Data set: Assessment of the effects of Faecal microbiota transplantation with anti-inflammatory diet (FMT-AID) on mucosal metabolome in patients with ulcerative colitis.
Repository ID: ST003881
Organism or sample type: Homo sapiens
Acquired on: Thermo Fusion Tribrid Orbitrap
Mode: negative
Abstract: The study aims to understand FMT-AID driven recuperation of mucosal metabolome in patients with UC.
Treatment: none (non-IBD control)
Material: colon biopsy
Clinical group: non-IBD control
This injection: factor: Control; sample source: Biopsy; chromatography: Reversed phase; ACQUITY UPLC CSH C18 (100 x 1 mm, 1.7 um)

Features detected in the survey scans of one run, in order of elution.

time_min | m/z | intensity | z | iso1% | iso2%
3.21 | 633.1271 | 1.2e5 | 1 | 27 | 8
3.21 | 664.0566 | 3.0e4 | 1 | 34 | -
3.21 | 655.1093 | 2.8e4 | 1 | 27 | -
3.21 | 649.0920 | 2.4e4 | - | - | -
3.21 | 67.9049 | 2.2e4 | - | - | -
3.21 | 286.0572 | 1.6e4 | - | - | -
3.21 | 288.1567 | 1.5e4 | - | - | -
3.21 | 142.9248 | 1.2e4 | - | - | -
3.21 | 325.8624 | 1.1e4 | - | - | -
3.21 | 171.9469 | 1.1e4 | - | - | -
3.21 | 286.9699 | 1.0e4 | - | - | -
3.21 | 314.0996 | 1.0e4 | - | - | -
3.21 | 391.9005 | 9.2e3 | - | - | -
3.24 | 303.9137 | 3.9e4 | - | - | -
3.24 | 203.9461 | 1.7e4 | - | - | -
3.24 | 275.9188 | 1.7e4 | - | - | -
3.24 | 205.9327 | 1.5e4 | - | - | -
3.24 | 88.0039 | 1.4e4 | - | - | -
3.24 | 277.0866 | 1.1e4 | - | - | -
3.27 | 159.9390 | 8.1e4 | - | - | -
3.27 | 218.0671 | 4.2e4 | - | - | -
3.27 | 161.9356 | 3.9e4 | - | - | -
3.27 | 199.0724 | 3.0e4 | - | - | -
3.27 | 257.9137 | 2.5e4 | - | - | -
3.27 | 90.9946 | 2.0e4 | - | - | -
3.27 | 248.9189 | 1.2e4 | - | - | -
3.27 | 301.1519 | 9.8e3 | - | - | -
3.27 | 356.8308 | 9.5e3 | - | - | -
3.30 | 365.8839 | 2.2e4 | - | - | -
3.30 | 345.1417 | 2.2e4 | - | - | -
3.30 | 261.8511 | 1.8e4 | - | - | -
3.30 | 129.9362 | 1.7e4 | - | - | -
3.30 | 374.1572 | 1.6e4 | - | - | -
3.30 | 204.9667 | 1.4e4 | - | - | -
3.30 | 419.9882 | 1.2e4 | - | - | -
3.30 | 289.1044 | 1.1e4 | - | - | -
3.33 | 145.0505 | 6.1e4 | - | - | -
3.33 | 310.9312 | 4.6e4 | - | - | -
3.33 | 236.9297 | 2.2e4 | - | - | -
3.33 | 404.0150 | 2.1e4 | - | - | -
